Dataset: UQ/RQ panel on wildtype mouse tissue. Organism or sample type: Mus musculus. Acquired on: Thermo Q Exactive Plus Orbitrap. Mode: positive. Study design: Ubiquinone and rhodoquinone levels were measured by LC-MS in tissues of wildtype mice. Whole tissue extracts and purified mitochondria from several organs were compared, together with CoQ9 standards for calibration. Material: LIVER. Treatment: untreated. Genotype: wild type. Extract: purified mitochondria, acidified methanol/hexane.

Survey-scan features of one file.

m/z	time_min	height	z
801.6	4.77	5.5e4	-
771.6	4.77	5.0e4	-
689.5	4.77	5.0e4	-
799.6	4.77	4.1e4	-
699.6	4.77	4.0e4	-
697.6	4.77	1.8e4	-
996.8	4.77	1.5e4	-
612.5	4.78	8.5e4	1
618.5	4.78	7.7e4	-
659.5	4.78	7.7e4	1
947.7	4.78	5.3e4	-
637.0	4.78	5.1e4	1
850.7	4.78	4.9e4	1
855.7	4.78	4.9e4	-
802.7	4.78	4.7e4	-
760.6	4.78	4.1e4	-
716.6	4.78	4.0e4	-
724.6	4.78	3.8e4	1
608.5	4.78	3.8e4	-
965.7	4.78	3.8e4	-
637.5	4.78	3.6e4	-
853.7	4.78	3.2e4	-
759.6	4.78	3.0e4	-
688.5	4.78	2.8e4	-
650.0	4.78	2.8e4	-
935.3	4.78	2.7e4	-
653.6	4.78	2.4e4	-
888.7	4.78	2.2e4	-
875.7	4.78	2.2e4	-
636.5	4.78	2.1e4	-
626.6	4.78	2.1e4	-
623.5	4.78	1.7e4	-
657.5	4.78	1.6e4	-
910.7	4.79	1.0e5	-
748.7	4.79	9.9e4	1
684.6	4.79	8.8e4	-
633.5	4.79	7.9e4	-
881.7	4.79	7.2e4	1
889.7	4.79	6.6e4	1
908.7	4.79	6.4e4	-
827.7	4.79	6.2e4	-
713.5	4.79	6.2e4	-
729.6	4.79	6.0e4	-
857.7	4.79	5.9e4	-
903.7	4.79	5.9e4	-
605.5	4.79	5.6e4	-
856.7	4.79	5.6e4	-
949.7	4.79	5.5e4	-
692.7	4.79	5.1e4	1
770.7	4.79	5.0e4	-
714.5	4.79	4.8e4	-
876.7	4.79	4.6e4	-
624.0	4.79	4.3e4	-
786.6	4.79	3.9e4	-
781.6	4.79	3.7e4	-
774.7	4.79	3.0e4	-
601.5	4.79	3.0e4	-
701.5	4.79	2.5e4	-
804.7	4.79	2.2e4	-
873.7	4.79	2.0e4	-
726.6	4.79	1.8e4	-
641.6	4.79	1.7e4	-
999.7	4.79	1.7e4	-
997.8	4.79	1.6e4	-
828.7	4.80	8.9e4	-
829.7	4.80	7.8e4	1
677.5	4.80	6.1e4	-
738.5	4.80	6.1e4	-
938.8	4.80	5.8e4	-
740.5	4.80	5.4e4	-
801.6	4.80	4.8e4	-
806.7	4.80	4.4e4	1
776.6	4.80	4.2e4	-
688.6	4.80	4.0e4	1
797.7	4.80	3.5e4	-
854.7	4.80	3.5e4	-
736.7	4.80	3.1e4	-
888.7	4.80	3.0e4	-
875.7	4.80	2.6e4	-
694.5	4.81	4.7e4	1
698.6	4.81	4.3e4	-
823.7	4.81	2.2e4	-
710.7	4.81	2.2e4	-
707.7	4.81	1.6e4	-
683.6	4.81	1.4e4	-
657.6	4.81	1.4e4	-
732.7	4.81	1.4e4	-
765.6	4.82	7.4e4	-
848.7	4.82	7.1e4	1
624.6	4.82	6.4e4	1
700.6	4.82	4.5e4	-
640.6	4.82	4.4e4	-
715.6	4.82	2.2e4	-
715.5	4.82	2.1e4	-
721.6	4.82	1.5e4	-
842.7	4.83	7.7e4	-
614.6	4.83	6.9e4	-
672.6	4.83	5.5e4	1
651.5	4.83	2.4e4	-
714.6	4.83	2.3e4	-
747.6	4.84	9.5e4	-
612.6	4.84	8.1e4	-
744.6	4.84	5.9e4	-
739.6	4.84	5.6e4	1
847.6	4.84	5.0e4	-
743.6	4.86	7.7e4	-
785.6	4.86	5.5e4	-
811.6	4.86	5.0e4	-
717.6	4.86	4.8e4	1
730.7	4.86	4.0e4	-
818.7	4.86	3.7e4	-
641.6	4.86	2.7e4	-
696.6	4.86	1.6e4	-
713.6	4.87	4.4e4	-
719.5	4.87	2.7e4	-
637.6	4.87	2.1e4	-
805.7	4.87	1.7e4	-
712.6	4.88	5.0e4	-
834.7	4.88	4.4e4	-
762.7	4.88	4.2e4	1
706.6	4.88	3.1e4	-
810.7	4.88	3.1e4	-
981.8	4.88	2.4e4	-
729.6	4.88	2.4e4	-
880.7	4.88	2.0e4	-
693.7	4.88	1.8e4	-
608.6	4.88	1.6e4	-
933.7	4.89	9.1e4	-
628.6	4.89	8.7e4	-
928.8	4.89	8.4e4	-
985.8	4.89	4.5e4	1
639.7	4.89	3.2e4	-
785.7	4.89	3.0e4	-
864.8	4.89	3.0e4	-
812.7	4.89	2.7e4	-
805.7	4.89	2.5e4	-
686.4	4.90	8.5e4	-
959.7	4.90	8.1e4	-
954.8	4.90	7.3e4	-
618.5	4.90	3.1e4	-
606.6	4.90	2.4e4	-
846.7	4.90	1.6e4	-
652.6	4.91	6.1e4	-
840.7	4.91	2.6e4	-
614.6	4.92	5.2e4	-
607.5	4.92	5.2e4	-
694.7	4.92	2.6e4	-
890.8	4.92	1.9e4	-
657.6	4.93	7.7e4	1
728.5	4.93	3.8e4	-
646.6	4.93	3.5e4	-
665.6	4.93	2.3e4	-
786.7	4.93	2.1e4	1
613.5	4.94	4.5e4	-
864.3	4.94	2.8e4	1
866.3	4.94	2.2e4	-
760.7	4.94	1.9e4	-
788.7	4.94	1.7e4	-
776.2	4.94	1.5e4	-
718.7	4.95	4.8e4	1
804.7	4.95	4.5e4	-
784.6	4.95	4.5e4	-
834.7	4.95	2.5e4	-
667.6	4.95	2.3e4	-
832.7	4.95	2.0e4	-
685.6	4.95	1.7e4	-
768.1	4.95	1.6e4	-
807.7	4.95	1.6e4	-
691.0	4.95	1.4e4	-
778.7	4.96	4.4e4	1
809.6	4.96	4.2e4	-
648.4	4.96	3.8e4	-
637.6	4.96	3.6e4	-
731.6	4.96	2.8e4	-
848.8	4.96	2.3e4	1
715.6	4.96	1.6e4	-
938.8	4.97	1.0e5	-
878.7	4.97	8.4e4	1
752.4	4.97	6.6e4	1
964.8	4.97	6.1e4	1
647.5	4.97	5.1e4	-
877.7	4.97	4.8e4	-
852.7	4.97	4.6e4	1
726.6	4.97	4.6e4	-
858.7	4.97	3.8e4	-
767.6	4.97	3.7e4	1
862.8	4.97	3.1e4	1
708.7	4.97	2.4e4	-
681.6	4.97	2.1e4	-
803.6	4.97	1.9e4	-
711.6	4.97	1.3e4	-
930.8	4.98	9.7e4	-
798.6	4.98	5.1e4	-
825.7	4.98	4.1e4	-
764.7	4.98	4.0e4	-
757.6	4.98	3.6e4	1
851.7	4.98	3.4e4	-
776.7	4.98	3.0e4	1
754.6	4.98	2.6e4	1
824.7	4.98	2.5e4	-
